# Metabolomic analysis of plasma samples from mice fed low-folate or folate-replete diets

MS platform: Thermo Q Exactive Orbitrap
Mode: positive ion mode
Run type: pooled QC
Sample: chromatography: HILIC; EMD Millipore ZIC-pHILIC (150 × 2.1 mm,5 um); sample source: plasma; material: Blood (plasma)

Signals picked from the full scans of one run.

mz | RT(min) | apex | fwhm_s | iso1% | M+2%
227.125 | 4.67 | 5.6e5 | 12 | - | -
131.107 | 4.67 | 4.2e5 | 222 | - | -
328.173 | 4.67 | 4.1e5 | 19 | - | -
116.079 | 4.67 | 2.1e5 | 8 | - | -
139.067 | 4.67 | 1.3e5 | 16 | - | -
130.055 | 4.67 | 1.0e5 | 16 | - | -
172.060 | 4.67 | 9.6e4 | 20 | - | -
79.021 | 4.67 | 9.5e4 | 10 | - | -
169.086 | 4.67 | 8.1e4 | 7 | - | -
171.077 | 4.69 | 6.1e5 | 49 | - | -
186.076 | 4.69 | 1.9e5 | 26 | - | -
217.015 | 4.69 | 1.5e5 | 12 | - | -
434.334 | 4.69 | 1.3e5 | 152 | - | -
167.070 | 4.69 | 1.2e5 | 25 | - | -
325.154 | 4.71 | 8.9e5 | 18 | - | -
115.063 | 4.71 | 6.5e5 | 16 | - | -
114.070 | 4.71 | 4.2e5 | 13 | - | -
212.105 | 4.71 | 3.2e5 | 10 | - | -
136.048 | 4.71 | 2.5e5 | 18 | - | -
177.089 | 4.71 | 2.5e5 | 26 | - | -
289.047 | 4.71 | 1.3e5 | 11 | - | -
84.508 | 4.71 | 1.3e5 | 15 | - | -
222.122 | 4.71 | 1.0e5 | 31 | - | -
176.107 | 4.71 | 1.0e5 | 14 | - | -
171.117 | 4.71 | 9.7e4 | 26 | - | -
98.984 | 4.71 | 8.4e4 | 17 | - | -
763.593 | 4.71 | 8.3e4 | 8 | - | -
166.098 | 4.73 | 7.5e5 | 248 | - | -
339.141 | 4.73 | 7.4e5 | 13 | 18 | -
342.160 | 4.73 | 3.7e5 | 12 | - | -
114.062 | 4.73 | 2.6e5 | 8 | - | -
114.099 | 4.73 | 1.8e5 | 7 | - | -
114.072 | 4.73 | 1.5e5 | 13 | - | -
138.103 | 4.73 | 1.2e5 | 10 | - | -
89.090 | 4.73 | 9.0e4 | 12 | - | -
147.055 | 4.73 | 8.8e4 | 18 | - | -
246.114 | 4.73 | 8.6e4 | 18 | - | -
213.160 | 4.73 | 8.1e4 | 10 | - | -
118.082 | 4.75 | 4.5e5 | 14 | - | -
292.066 | 4.75 | 1.3e5 | 10 | - | -
219.013 | 4.75 | 8.3e4 | 14 | - | -
87.175 | 4.75 | 8.3e4 | 38 | - | -
248.064 | 4.77 | 2.0e5 | 17 | - | -
182.094 | 4.77 | 1.2e5 | 19 | - | -
173.117 | 4.77 | 1.1e5 | 12 | - | -
186.185 | 4.77 | 8.9e4 | 18 | - | -
221.121 | 4.79 | 8.1e5 | 32 | - | -
116.071 | 4.79 | 5.7e5 | 27 | - | -
215.139 | 4.79 | 4.0e5 | 45 | - | -
208.072 | 4.79 | 1.9e5 | 20 | - | -
176.071 | 4.79 | 1.5e5 | 11 | - | -
353.207 | 4.79 | 1.5e5 | 80 | - | -
88.039 | 4.79 | 1.1e5 | 41 | - | -
126.055 | 4.79 | 9.3e4 | 13 | - | -
137.046 | 4.81 | 2.3e5 | 30 | - | -
451.157 | 4.81 | 2.1e5 | 13 | - | -
193.083 | 4.81 | 2.0e5 | 19 | - | -
116.034 | 4.81 | 2.0e5 | 14 | - | -
84.396 | 4.81 | 1.4e5 | 19 | - | -
273.145 | 4.81 | 1.4e5 | 39 | - | -
130.065 | 4.81 | 1.4e5 | 11 | - | -
91.971 | 4.81 | 1.3e5 | 19 | - | -
289.212 | 4.81 | 1.1e5 | 15 | - | -
92.082 | 4.81 | 8.9e4 | 10 | - | -
182.085 | 4.83 | 1.5e5 | 8 | - | -
180.102 | 4.83 | 1.1e5 | 37 | - | -
192.131 | 4.83 | 9.5e4 | 81 | - | -
206.140 | 4.83 | 8.6e4 | 27 | - | -
181.053 | 4.85 | 5.4e5 | 19 | - | -
338.144 | 4.85 | 2.4e5 | 31 | - | -
184.206 | 4.85 | 2.3e5 | 29 | - | -
134.118 | 4.85 | 2.1e5 | 12 | - | -
437.170 | 4.85 | 2.0e5 | 15 | - | -
101.071 | 4.85 | 9.6e4 | 23 | - | -
226.107 | 4.85 | 9.0e4 | 23 | - | -
241.155 | 4.87 | 4.6e5 | 55 | - | -
163.042 | 4.87 | 2.4e5 | 25 | - | -
366.210 | 4.87 | 1.4e5 | 89 | - | -
521.344 | 4.87 | 1.3e5 | 13 | - | -
182.030 | 4.87 | 9.5e4 | 8 | - | -
82.065 | 4.87 | 8.8e4 | 11 | - | -
144.138 | 4.89 | 5.6e5 | 15 | - | -
149.081 | 4.89 | 5.4e5 | 19 | - | -
212.083 | 4.89 | 4.0e5 | 21 | - | -
120.076 | 4.89 | 3.4e5 | 15 | - | -
166.107 | 4.89 | 2.3e5 | 20 | - | -
184.058 | 4.89 | 1.6e5 | 20 | - | -
238.119 | 4.89 | 1.6e5 | 37 | - | -
215.103 | 4.89 | 1.3e5 | 43 | - | -
757.555 | 4.89 | 1.3e5 | 17 | - | -
445.165 | 4.89 | 1.1e5 | 21 | - | -
152.047 | 4.91 | 5.0e5 | 31 | - | -
212.105 | 4.91 | 4.2e5 | 15 | - | -
420.319 | 4.91 | 3.7e5 | 272 | - | -
166.079 | 4.91 | 2.6e5 | 5 | - | -
171.063 | 4.91 | 1.5e5 | 11 | - | -
83.049 | 4.91 | 1.3e5 | 13 | - | -
140.082 | 4.91 | 1.2e5 | 8 | - | -
135.143 | 4.91 | 8.8e4 | 174 | - | -
86.060 | 4.93 | 6.9e5 | 34 | - | -
138.055 | 4.93 | 6.6e5 | 21 | - | -
146.118 | 4.93 | 6.5e5 | 20 | - | -
84.396 | 4.93 | 1.6e5 | 13 | - | -
245.095 | 4.93 | 1.6e5 | 17 | - | -
91.970 | 4.93 | 1.5e5 | 20 | - | -
119.073 | 4.93 | 1.3e5 | 8 | - | -
201.087 | 4.93 | 9.6e4 | 11 | - | -
186.160 | 4.93 | 8.1e4 | 12 | - | -
113.060 | 4.95 | 2.9e5 | 19 | - | -
121.966 | 4.95 | 2.7e5 | 149 | - | -
178.118 | 4.95 | 2.4e5 | 20 | - | -
136.022 | 4.95 | 2.3e5 | 104 | - | -
220.077 | 4.95 | 2.1e5 | 22 | - | -
125.000 | 4.95 | 1.8e5 | 33 | - | -
237.087 | 4.95 | 1.7e5 | 20 | - | -
270.316 | 4.95 | 1.1e5 | 11 | - | -
278.196 | 4.95 | 1.0e5 | 27 | - | -
79.054 | 4.95 | 8.8e4 | 14 | - | -
166.079 | 4.97 | 6.9e5 | 12 | - | -
120.076 | 4.97 | 6.1e5 | 21 | - | -
298.114 | 4.97 | 4.7e5 | 19 | - | -
166.031 | 4.97 | 3.3e5 | 14 | - | -
176.105 | 4.97 | 3.3e5 | 6 | - | -
884.111 | 4.97 | 2.6e5 | 20 | - | -
77.038 | 4.97 | 2.3e5 | 18 | - | -
87.510 | 4.97 | 1.7e5 | 24 | - | -
359.265 | 4.97 | 1.6e5 | 23 | - | -
763.593 | 4.97 | 1.5e5 | 30 | - | -
380.173 | 4.97 | 1.4e5 | 61 | - | -
848.768 | 4.97 | 1.2e5 | 11 | - | -
203.184 | 4.97 | 1.2e5 | 27 | - | -
422.184 | 4.97 | 1.1e5 | 28 | - | -
883.777 | 4.99 | 5.7e5 | 14 | - | -
190.086 | 4.99 | 5.4e5 | 20 | - | -
120.045 | 4.99 | 2.9e5 | 13 | - | -
120.087 | 4.99 | 2.8e5 | 17 | - | -
129.099 | 4.99 | 2.7e5 | 11 | - | -
207.113 | 4.99 | 2.7e5 | 22 | - | -
122.087 | 4.99 | 2.2e5 | 20 | - | -
84.508 | 4.99 | 2.1e5 | 12 | - | -
154.044 | 4.99 | 2.0e5 | 27 | - | -
86.951 | 4.99 | 1.6e5 | 28 | - | -
199.169 | 4.99 | 1.5e5 | 184 | - | -
132.052 | 4.99 | 1.4e5 | 19 | - | -
121.065 | 4.99 | 1.3e5 | 12 | - | -
176.125 | 4.99 | 1.3e5 | 14 | - | -
416.028 | 4.99 | 1.1e5 | 9 | - | -
120.070 | 4.99 | 8.6e4 | 11 | - | -
157.084 | 4.99 | 8.4e4 | 53 | - | -
166.092 | 5.01 | 5.0e5 | 19 | - | -
144.081 | 5.01 | 4.1e5 | 15 | - | -
548.297 | 5.01 | 3.4e5 | 25 | - | -
91.054 | 5.01 | 3.0e5 | 21 | - | -
176.120 | 5.01 | 2.4e5 | 18 | - | -
212.128 | 5.01 | 1.3e5 | 20 | - | -
123.092 | 5.01 | 1.3e5 | 137 | - | -
251.047 | 5.01 | 1.1e5 | 95 | - | -
87.175 | 5.01 | 1.0e5 | 36 | - | -
170.096 | 5.03 | 4.0e5 | 285 | - | -
121.078 | 5.03 | 3.5e5 | 14 | - | -
171.138 | 5.03 | 1.9e5 | 57 | - | -
249.185 | 5.03 | 1.5e5 | 70 | - | -
226.107 | 5.03 | 1.4e5 | 26 | - | -
325.176 | 5.03 | 1.3e5 | 20 | - | -
396.168 | 5.03 | 1.2e5 | 19 | - | -
171.109 | 5.03 | 1.2e5 | 24 | - | -
98.077 | 5.03 | 1.2e5 | 17 | - | -
815.632 | 5.03 | 1.1e5 | 18 | - | -
812.671 | 5.03 | 9.5e4 | 9 | - | -
414.245 | 5.03 | 8.3e4 | 11 | - | -
882.774 | 5.05 | 9.0e5 | 14 | 138 | -
158.090 | 5.05 | 8.5e5 | 15 | - | -
140.079 | 5.05 | 5.6e5 | 20 | - | -
210.050 | 5.05 | 5.4e5 | 24 | - | -
834.760 | 5.05 | 4.2e5 | 33 | - | -
93.070 | 5.05 | 4.1e5 | 15 | - | -
167.084 | 5.05 | 3.9e5 | 17 | - | -
836.411 | 5.05 | 2.9e5 | 37 | - | -
107.049 | 5.05 | 2.8e5 | 20 | - | -
404.218 | 5.05 | 1.9e5 | 26 | - | -
735.572 | 5.05 | 1.6e5 | 39 | - | -
87.511 | 5.05 | 1.5e5 | 18 | - | -
182.085 | 5.05 | 1.4e5 | 27 | - | -
84.620 | 5.05 | 1.1e5 | 15 | - | -
92.082 | 5.05 | 1.1e5 | 27 | - | -
174.113 | 5.05 | 9.4e4 | 15 | - | -
92.638 | 5.05 | 8.7e4 | 27 | - | -
835.744 | 5.07 | 8.9e5 | 34 | - | -
231.124 | 5.07 | 2.7e5 | 187 | - | -
113.035 | 5.07 | 2.3e5 | 13 | - | -
114.073 | 5.07 | 2.2e5 | 18 | - | -
84.396 | 5.07 | 2.1e5 | 11 | - | -
168.150 | 5.07 | 1.7e5 | 49 | - | -
331.002 | 5.07 | 1.3e5 | 30 | - | -
110.078 | 5.07 | 1.1e5 | 24 | - | -
101.060 | 5.09 | 8.0e5 | 554 | - | -
829.419 | 5.09 | 6.2e5 | 33 | - | -
212.106 | 5.09 | 4.9e5 | 11 | - | -
886.116 | 5.09 | 3.6e5 | 12 | 122 | -
120.115 | 5.09 | 3.4e5 | 18 | - | -
